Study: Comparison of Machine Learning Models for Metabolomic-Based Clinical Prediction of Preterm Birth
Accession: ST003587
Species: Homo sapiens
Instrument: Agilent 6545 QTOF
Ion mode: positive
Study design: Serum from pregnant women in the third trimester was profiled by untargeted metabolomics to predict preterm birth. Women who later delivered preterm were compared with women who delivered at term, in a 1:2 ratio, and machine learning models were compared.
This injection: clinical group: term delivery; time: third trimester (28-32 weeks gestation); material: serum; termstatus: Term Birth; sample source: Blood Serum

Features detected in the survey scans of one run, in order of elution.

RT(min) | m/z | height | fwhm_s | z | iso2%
1.29 | 188.092 | 1.8e3 | 5 | - | -
1.29 | 316.135 | 1.8e3 | 4 | - | -
1.29 | 236.999 | 1.8e3 | 6 | - | -
1.29 | 305.119 | 1.8e3 | 5 | - | -
1.29 | 89.070 | 1.2e3 | 5 | - | -
1.29 | 170.012 | 1.0e3 | 8 | - | -
1.29 | 323.027 | 9.6e2 | 5 | - | -
1.29 | 226.045 | 7.8e2 | 5 | - | -
1.29 | 130.525 | 7.0e2 | 7 | - | -
1.29 | 143.032 | 2.1e3 | 8 | - | -
1.29 | 174.991 | 1.8e3 | 7 | - | -
1.29 | 176.549 | 1.3e3 | 5 | - | -
1.29 | 185.041 | 1.0e3 | 6 | - | -
1.30 | 261.093 | 2.9e3 | 8 | - | -
1.30 | 226.068 | 1.0e3 | 8 | - | -
1.30 | 207.044 | 7.7e2 | 7 | - | -
1.30 | 162.017 | 1.5e3 | 8 | - | -
1.30 | 148.041 | 1.1e3 | 6 | - | -
1.30 | 175.048 | 9.3e2 | 5 | - | -
1.30 | 139.075 | 8.5e2 | 6 | - | -
1.31 | 138.052 | 3.1e3 | 8 | - | -
1.31 | 176.030 | 1.2e3 | 8 | - | -
1.31 | 203.088 | 6.5e2 | 5 | - | -
1.32 | 235.997 | 7.9e2 | 8 | - | -
1.32 | 234.999 | 7.1e2 | 6 | - | -
1.32 | 88.017 | 6.2e2 | 15 | - | -
1.32 | 244.993 | 4.1e3 | 6 | - | -
1.33 | 159.027 | 4.7e3 | 8 | - | -
1.33 | 193.974 | 9.1e2 | 5 | - | -
1.33 | 201.072 | 2.7e3 | 11 | - | -
1.33 | 110.975 | 7.7e2 | 8 | - | -
1.33 | 260.965 | 6.3e2 | 13 | - | -
1.34 | 337.040 | 3.2e3 | 13 | 1 | -
1.34 | 159.063 | 3.0e3 | 8 | - | -
1.34 | 357.006 | 1.3e3 | 5 | - | -
1.34 | 216.051 | 1.2e3 | 10 | - | -
1.34 | 120.014 | 6.5e2 | 15 | - | -
1.35 | 201.091 | 9.1e2 | 8 | - | -
1.36 | 262.095 | 6.7e2 | 10 | - | -
1.38 | 215.068 | 3.2e3 | 5 | - | -
1.39 | 112.530 | 3.0e3 | 17 | - | -
1.39 | 259.024 | 1.3e3 | 13 | - | -
1.40 | 213.036 | 2.6e3 | 7 | 1 | -
1.40 | 176.065 | 1.2e3 | 8 | - | -
1.40 | 186.037 | 8.5e2 | 6 | - | -
1.42 | 269.053 | 3.9e3 | 13 | - | -
1.42 | 161.029 | 9.2e2 | 12 | - | -
1.44 | 139.979 | 6.5e2 | 27 | - | -
1.45 | 286.044 | 1.2e3 | 12 | - | -
1.45 | 207.073 | 6.9e2 | 13 | - | -
1.46 | 81.009 | 1.4e3 | 17 | - | -
1.47 | 133.535 | 7.0e2 | 5 | - | -
1.47 | 94.017 | 6.5e2 | 16 | - | -
1.48 | 94.504 | 1.3e3 | 17 | - | -
1.48 | 191.971 | 8.6e2 | 12 | - | -
1.48 | 85.498 | 7.5e2 | 12 | - | -
1.48 | 244.080 | 1.4e3 | 7 | - | -
1.48 | 137.019 | 1.3e3 | 12 | - | -
1.48 | 311.065 | 9.7e2 | 6 | - | -
1.48 | 163.017 | 7.0e2 | 11 | - | -
1.49 | 172.060 | 1.6e3 | 5 | - | -
1.49 | 117.054 | 1.6e3 | 5 | - | -
1.49 | 219.017 | 1.1e3 | 6 | - | -
1.50 | 86.517 | 2.4e3 | 11 | - | -
1.51 | 178.010 | 6.7e2 | 22 | - | -
1.51 | 237.083 | 6.4e2 | 7 | - | -
1.51 | 175.059 | 1.2e3 | 5 | - | -
1.52 | 228.084 | 3.7e3 | 8 | - | -
1.52 | 249.028 | 1.9e3 | 5 | - | -
1.52 | 143.117 | 1.2e3 | 6 | - | -
1.52 | 162.036 | 7.5e2 | 6 | - | -
1.53 | 162.998 | 1.6e3 | 5 | - | -
1.53 | 208.058 | 9.3e2 | 5 | - | -
1.54 | 176.029 | 1.2e3 | 5 | - | -
1.54 | 327.190 | 7.7e2 | 9 | - | -
1.54 | 211.068 | 6.8e2 | 6 | - | -
1.55 | 327.095 | 2.2e3 | 6 | - | -
1.55 | 201.030 | 1.6e3 | 5 | - | -
1.55 | 251.020 | 7.3e2 | 12 | - | -
1.56 | 191.022 | 1.9e3 | 6 | - | -
1.56 | 250.104 | 1.7e3 | 4 | - | -
1.56 | 316.135 | 2.6e3 | 7 | 1 | -
1.56 | 291.069 | 2.1e3 | 6 | - | -
1.56 | 295.157 | 1.7e3 | 9 | - | -
1.56 | 280.091 | 1.5e3 | 8 | - | -
1.57 | 154.083 | 2.0e3 | 5 | - | -
1.57 | 339.095 | 7.1e2 | 4 | - | -
1.57 | 366.142 | 8.9e2 | 4 | - | -
1.58 | 262.096 | 1.5e3 | 7 | - | -
1.59 | 109.076 | 3.0e3 | 5 | - | -
1.59 | 282.190 | 7.9e2 | 5 | - | -
1.60 | 108.042 | 4.6e3 | 7 | 1 | -
1.60 | 365.140 | 1.5e3 | 10 | - | -
1.61 | 163.047 | 3.3e3 | 7 | 1 | -
1.62 | 242.099 | 1.1e3 | 11 | - | -
1.62 | 102.127 | 1.1e3 | 7 | - | -
1.62 | 98.059 | 1.0e3 | 6 | - | -
1.62 | 190.107 | 1.0e3 | 6 | - | -
1.63 | 260.112 | 9.0e2 | 6 | - | -
1.64 | 258.095 | 1.2e3 | 8 | - | -
1.64 | 252.089 | 7.5e2 | 8 | - | -
1.65 | 167.079 | 2.5e3 | 14 | - | -
1.66 | 201.073 | 2.1e3 | 7 | - | -
1.66 | 88.932 | 1.1e3 | 73 | - | -
1.66 | 159.065 | 8.1e2 | 5 | - | -
1.67 | 251.135 | 1.1e3 | 7 | - | -
1.67 | 186.055 | 7.0e2 | 6 | - | -
1.69 | 241.068 | 2.8e3 | 7 | - | -
1.70 | 150.052 | 3.4e3 | 9 | - | -
1.70 | 185.041 | 6.5e2 | 11 | - | -
1.71 | 187.057 | 3.4e3 | 7 | - | -
1.72 | 203.088 | 2.3e3 | 6 | - | -
1.72 | 88.076 | 1.9e3 | 6 | - | -
1.72 | 204.123 | 1.6e3 | 7 | - | -
1.72 | 200.127 | 9.6e2 | 6 | - | -
1.72 | 98.025 | 9.1e2 | 6 | - | -
1.73 | 152.069 | 4.6e3 | 8 | - | -
1.73 | 164.107 | 7.6e2 | 8 | - | -
1.74 | 185.078 | 3.7e3 | 6 | - | -
1.74 | 146.117 | 9.8e2 | 5 | - | -
1.74 | 196.058 | 6.3e2 | 12 | - | -
1.74 | 153.065 | 2.8e3 | 7 | - | -
1.75 | 165.063 | 1.4e3 | 6 | - | -
1.75 | 184.058 | 2.2e3 | 8 | - | -
1.75 | 240.083 | 1.2e3 | 9 | - | -
1.76 | 323.063 | 1.5e3 | 7 | - | -
1.77 | 237.034 | 3.7e3 | 5 | - | -
1.77 | 238.105 | 1.0e3 | 7 | - | -
1.78 | 162.036 | 4.2e3 | 7 | - | -
1.78 | 245.062 | 6.5e2 | 8 | - | -
1.78 | 327.094 | 2.0e3 | 7 | - | -
1.78 | 97.991 | 1.9e3 | 6 | - | -
1.78 | 112.990 | 1.5e3 | 26 | - | -
1.78 | 253.066 | 1.0e3 | 5 | - | -
1.78 | 69.515 | 9.0e2 | 6 | - | -
1.78 | 87.028 | 8.4e2 | 6 | - | -
1.78 | 183.062 | 7.2e2 | 15 | - | -
1.78 | 135.101 | 6.7e2 | 6 | - | -
1.79 | 361.077 | 3.3e3 | 5 | 1 | -
1.79 | 269.030 | 3.2e3 | 4 | - | -
1.79 | 275.047 | 3.0e3 | 5 | 1 | -
1.79 | 227.052 | 2.0e3 | 11 | - | -
1.79 | 190.045 | 1.7e3 | 7 | - | -
1.79 | 170.078 | 1.3e3 | 9 | - | -
1.79 | 303.035 | 1.2e3 | 9 | - | -
1.79 | 281.053 | 1.1e3 | 5 | - | -
1.79 | 314.119 | 1.0e3 | 15 | - | -
1.79 | 217.038 | 1.0e3 | 6 | - | -
1.79 | 107.541 | 1.0e3 | 6 | - | -
1.79 | 166.047 | 9.7e2 | 6 | - | -
1.79 | 130.047 | 7.9e2 | 5 | - | -
1.79 | 133.553 | 7.2e2 | 5 | - | -
1.79 | 241.026 | 6.9e2 | 5 | - | -
1.80 | 247.048 | 3.0e3 | 4 | - | -
1.80 | 166.017 | 2.2e3 | 5 | - | -
1.80 | 184.027 | 2.1e3 | 6 | - | -
1.80 | 219.053 | 1.9e3 | 5 | - | -
1.80 | 69.033 | 1.6e3 | 6 | - | -
1.80 | 293.053 | 1.5e3 | 5 | - | -
1.80 | 210.988 | 8.4e2 | 7 | - | -
1.80 | 277.094 | 8.3e2 | 5 | - | -
1.80 | 521.087 | 7.2e2 | 4 | - | -
1.80 | 118.028 | 6.5e2 | 13 | - | -
1.80 | 225.054 | 6.5e2 | 5 | - | -
1.80 | 395.058 | 3.1e3 | 4 | 1 | -
1.80 | 72.937 | 2.4e3 | 76 | - | -
1.80 | 109.023 | 1.8e3 | 6 | - | -
1.80 | 155.068 | 1.5e3 | 7 | - | -
1.80 | 339.095 | 1.1e3 | 5 | - | -
1.80 | 320.024 | 9.0e2 | 6 | - | -
1.80 | 221.059 | 7.9e2 | 6 | - | -
1.81 | 143.001 | 8.6e2 | 6 | - | -
1.81 | 354.006 | 6.3e2 | 4 | - | -
1.81 | 193.997 | 2.7e3 | 36 | - | -
1.81 | 181.989 | 1.0e3 | 7 | - | -
1.82 | 56.964 | 1.2e3 | 7 | - | -
1.82 | 169.057 | 9.2e2 | 2 | - | -
1.82 | 250.012 | 6.8e2 | 7 | - | -
1.83 | 203.138 | 3.1e3 | 6 | 1 | -
1.84 | 216.123 | 1.5e3 | 9 | - | -
1.85 | 293.089 | 2.8e3 | 5 | 1 | -
1.85 | 141.049 | 2.1e3 | 6 | - | -
1.85 | 299.107 | 1.1e3 | 5 | - | -
1.85 | 179.079 | 8.9e2 | 11 | - | -
1.85 | 89.059 | 7.6e2 | 7 | - | -
1.85 | 233.099 | 7.3e2 | 7 | - | -
1.86 | 189.051 | 1.4e3 | 7 | - | -
1.86 | 97.969 | 1.2e3 | 78 | - | -
1.86 | 252.038 | 1.1e3 | 6 | - | -
1.86 | 168.122 | 1.0e3 | 7 | - | -
1.89 | 255.083 | 3.1e3 | 9 | 1 | -
1.90 | 297.091 | 8.2e2 | 6 | - | -
1.90 | 143.067 | 4.1e3 | 7 | - | -
1.90 | 157.047 | 8.8e2 | 7 | - | -
1.91 | 217.097 | 1.0e3 | 11 | - | -
1.91 | 284.111 | 1.7e3 | 18 | - | -
1.92 | 293.146 | 3.2e3 | 6 | - | -
1.92 | 202.038 | 6.8e2 | 10 | - | -
1.92 | 275.109 | 3.5e3 | 11 | 1 | -
1.93 | 137.998 | 2.3e3 | 6 | - | -
